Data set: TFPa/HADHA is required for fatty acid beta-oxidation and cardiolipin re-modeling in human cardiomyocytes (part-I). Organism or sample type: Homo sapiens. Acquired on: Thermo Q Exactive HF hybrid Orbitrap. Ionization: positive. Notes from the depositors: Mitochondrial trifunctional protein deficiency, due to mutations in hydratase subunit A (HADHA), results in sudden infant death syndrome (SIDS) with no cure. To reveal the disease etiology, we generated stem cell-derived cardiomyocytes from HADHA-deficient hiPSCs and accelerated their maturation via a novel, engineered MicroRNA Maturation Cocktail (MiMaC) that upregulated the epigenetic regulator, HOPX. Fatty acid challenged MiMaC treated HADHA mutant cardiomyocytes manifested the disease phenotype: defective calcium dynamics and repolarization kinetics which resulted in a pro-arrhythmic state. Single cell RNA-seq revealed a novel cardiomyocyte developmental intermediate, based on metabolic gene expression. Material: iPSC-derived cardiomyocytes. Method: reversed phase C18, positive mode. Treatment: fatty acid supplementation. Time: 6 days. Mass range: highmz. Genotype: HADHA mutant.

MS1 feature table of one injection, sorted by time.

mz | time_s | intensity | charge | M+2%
1263.782 | 268 | 3.7e4 | 1 | -
1698.005 | 268 | 3.3e4 | 1 | -
1785.975 | 268 | 3.1e4 | 1 | -
1588.136 | 269 | 1.2e5 | - | -
1734.971 | 269 | 4.2e4 | - | -
1659.042 | 269 | 4.2e4 | - | -
1668.061 | 269 | 4.1e4 | - | -
1244.302 | 269 | 3.8e4 | 1 | -
1612.125 | 269 | 3.7e4 | - | -
1693.037 | 269 | 3.4e4 | - | -
1252.783 | 269 | 3.3e4 | 2 | -
1633.049 | 269 | 3.3e4 | - | -
1778.966 | 269 | 3.2e4 | 1 | 79
1293.265 | 269 | 3.2e4 | 1 | -
1661.059 | 269 | 4.5e4 | - | -
1764.983 | 269 | 3.5e4 | - | -
1681.029 | 269 | 3.4e4 | 1 | -
1620.063 | 269 | 3.4e4 | - | -
1677.011 | 269 | 3.3e4 | 1 | -
1741.989 | 269 | 3.2e4 | 1 | -
1623.065 | 269 | 8.7e4 | 1 | 71
1663.084 | 269 | 8.4e4 | - | -
1685.068 | 269 | 8.4e4 | - | -
1627.099 | 269 | 6.3e4 | 1 | 46
1649.078 | 269 | 5.4e4 | 1 | 69
1243.795 | 269 | 4.4e4 | - | -
1617.053 | 269 | 4.3e4 | - | -
1580.093 | 269 | 4.3e4 | - | -
1646.042 | 269 | 3.6e4 | 1 | -
1273.783 | 269 | 3.4e4 | 2 | -
1735.966 | 269 | 3.3e4 | - | -
1240.782 | 269 | 3.3e4 | - | -
1265.786 | 269 | 3.2e4 | - | -
1669.058 | 269 | 3.1e4 | - | -
1601.081 | 269 | 1.1e5 | 1 | 51
1613.134 | 269 | 3.6e4 | - | -
1672.046 | 269 | 3.4e4 | - | -
1654.027 | 270 | 3.4e4 | 1 | -
1573.045 | 270 | 7.5e4 | 1 | -
1571.040 | 270 | 3.8e4 | 1 | -
1552.067 | 270 | 6.5e4 | - | -
1599.064 | 270 | 6.9e4 | 1 | -
1549.043 | 270 | 6.1e4 | 1 | -
1527.062 | 270 | 5.4e4 | 1 | 79
1570.058 | 270 | 3.2e4 | - | -
1592.050 | 271 | 3.4e4 | 1 | -
1588.143 | 273 | 9.3e4 | - | -
1610.125 | 273 | 4.4e4 | 1 | -
1613.144 | 273 | 3.2e4 | 1 | -
1691.121 | 273 | 4.1e4 | 1 | 70
1283.677 | 273 | 4.0e4 | 1 | -
1219.703 | 273 | 4.0e4 | 1 | -
1225.719 | 274 | 2.5e5 | 1 | 28
1605.113 | 274 | 3.7e4 | - | -
1251.757 | 274 | 2.8e5 | 1 | 32
1706.077 | 274 | 7.2e4 | 1 | 56
1680.048 | 274 | 3.3e4 | 1 | -
1702.033 | 274 | 3.3e4 | - | -
1582.114 | 274 | 1.0e5 | 1 | -
1625.084 | 274 | 8.0e4 | 1 | 56
1728.061 | 274 | 5.9e4 | 1 | 59
1601.078 | 275 | 2.2e5 | 1 | 95
1684.097 | 275 | 1.1e5 | 1 | 48
1660.042 | 275 | 4.4e4 | 1 | -
1231.784 | 275 | 3.2e4 | 1 | -
1598.063 | 275 | 5.0e4 | 1 | -
1579.096 | 275 | 3.4e5 | 1 | 61
1616.037 | 275 | 2.8e5 | 1 | -
1557.114 | 275 | 2.7e5 | 1 | 45
1619.048 | 275 | 8.2e4 | 1 | -
1229.775 | 275 | 6.7e4 | - | -
1674.994 | 275 | 4.9e4 | 1 | 73
1606.015 | 275 | 3.7e4 | 1 | -
1662.096 | 275 | 3.6e4 | - | -
1605.547 | 275 | 3.4e4 | - | -
1583.029 | 275 | 9.1e4 | 1 | -
1569.057 | 275 | 8.6e4 | 1 | 109
1610.012 | 275 | 8.3e4 | 1 | 45
1569.558 | 275 | 6.9e4 | 2 | -
1642.032 | 275 | 5.9e4 | - | -
1566.550 | 275 | 4.9e4 | - | -
1957.320 | 275 | 4.8e4 | 1 | -
1980.287 | 275 | 4.7e4 | - | -
1592.052 | 275 | 4.7e4 | 1 | -
1562.574 | 275 | 4.7e4 | - | -
1957.832 | 275 | 4.6e4 | - | -
1558.566 | 275 | 4.3e4 | - | -
1967.823 | 275 | 4.0e4 | - | -
1550.093 | 276 | 2.8e5 | 1 | 58
1522.582 | 276 | 2.5e5 | 1 | -
1527.060 | 276 | 2.0e5 | 1 | 76
1511.589 | 276 | 1.3e5 | - | -
1921.848 | 276 | 7.2e4 | - | -
1516.062 | 276 | 3.1e5 | 1 | 75
1553.081 | 276 | 2.6e5 | 1 | 45
1504.587 | 276 | 2.1e5 | 2 | -
1862.874 | 276 | 1.9e5 | 2 | -
1502.587 | 276 | 1.8e5 | 1 | -
1480.583 | 276 | 1.4e5 | 1 | -
1873.369 | 276 | 1.2e5 | 2 | -
